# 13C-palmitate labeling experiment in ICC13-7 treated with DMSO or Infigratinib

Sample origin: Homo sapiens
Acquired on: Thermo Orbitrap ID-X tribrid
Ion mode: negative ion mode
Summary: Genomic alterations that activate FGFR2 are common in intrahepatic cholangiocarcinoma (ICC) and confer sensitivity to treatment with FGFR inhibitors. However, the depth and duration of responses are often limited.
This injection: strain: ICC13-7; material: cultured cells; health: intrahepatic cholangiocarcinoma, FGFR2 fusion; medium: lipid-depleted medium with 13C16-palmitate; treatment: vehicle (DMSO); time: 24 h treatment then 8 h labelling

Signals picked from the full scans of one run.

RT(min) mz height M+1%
9.85 713.288 1.5e6 27
9.85 175.043 8.1e5 6
9.85 146.046 7.4e5 -
9.85 951.386 3.9e5 -
9.85 79.957 3.9e5 -
9.85 116.072 3.2e5 -
9.85 148.052 2.9e5 1
9.85 144.030 1.9e5 -
9.85 173.607 1.4e5 -
9.85 151.061 1.2e5 -
9.85 125.900 1.2e5 -
9.85 233.166 1.1e5 -
9.86 146.046 4.2e5 -
9.86 130.087 1.0e5 -
9.93 134.895 1.6e6 -
9.93 441.188 1.5e6 -
9.93 425.171 7.7e5 -
9.93 116.929 2.7e5 -
9.93 202.081 1.8e5 -
9.93 169.062 1.3e5 -
9.93 123.902 1.1e5 -
9.94 175.043 1.4e6 5
9.94 116.072 1.0e6 -
9.94 159.066 1.8e5 -
9.94 144.030 1.4e5 3
10.00 146.046 1.5e6 10
10.00 239.066 1.4e6 -
10.00 98.967 1.3e6 -
10.00 135.895 7.6e5 -
10.00 143.057 4.0e5 -
10.00 241.063 3.9e5 -
10.00 287.122 2.6e5 -
10.00 130.087 2.5e5 5
10.00 151.061 2.5e5 -
10.00 122.085 1.9e5 -
10.00 131.057 1.9e5 -
10.00 295.050 9.8e4 -
10.02 116.072 1.4e6 8
10.02 175.043 6.6e5 11
10.02 135.895 3.9e5 -
10.02 187.038 1.9e5 -
10.02 159.066 1.3e5 10
10.08 94.981 1.3e6 -
10.08 114.056 9.9e5 -
10.08 135.895 7.9e5 -
10.08 132.900 3.4e5 -
10.08 116.929 2.3e5 -
10.09 116.072 1.7e6 7
10.09 175.043 1.3e6 -
10.09 187.038 5.1e5 4
10.09 151.061 3.5e5 -
10.09 122.085 2.3e5 -
10.09 132.900 2.2e5 -
10.16 216.099 1.5e5 -
10.17 114.056 1.2e6 7
10.17 135.895 7.8e5 6
10.17 151.061 4.3e5 4
10.17 132.900 3.3e5 -
10.17 120.070 1.3e5 -
10.23 383.131 2.4e5 8
10.23 395.131 2.3e5 -
10.23 359.154 1.7e5 10
10.23 347.154 1.4e5 -
10.23 222.098 1.2e5 -
10.25 187.038 6.4e5 -
10.25 175.043 4.9e5 -
10.25 151.061 4.5e5 4
10.25 132.900 1.8e5 -
10.25 116.928 1.2e5 -
10.31 171.066 8.3e5 -
10.31 247.041 8.0e5 -
10.31 127.076 1.1e5 -
10.31 120.070 1.0e5 -
10.32 175.043 9.5e5 -
10.32 187.038 6.8e5 -
10.32 116.929 2.4e5 -
10.32 189.035 2.3e5 4
10.32 130.087 1.2e5 -
10.39 98.967 1.6e6 -
10.39 175.063 4.1e5 -
10.39 215.092 1.3e5 -
10.39 187.098 9.7e4 -
10.46 171.066 1.6e6 7
10.46 258.075 1.5e6 7
10.46 135.895 7.1e5 -
10.46 157.053 2.2e5 -
10.46 127.076 1.7e5 -
10.48 187.098 2.8e5 9
10.54 313.096 5.7e5 -
10.54 275.122 2.7e5 -
10.54 130.087 1.9e5 -
10.54 215.090 1.9e5 -
10.54 203.090 1.6e5 -
10.54 215.056 1.4e5 -
10.54 202.080 9.8e4 -
10.55 171.066 1.3e6 -
10.55 135.895 9.4e5 6
10.55 132.900 3.7e5 -
10.61 157.053 1.3e6 3
10.61 114.020 2.5e5 -
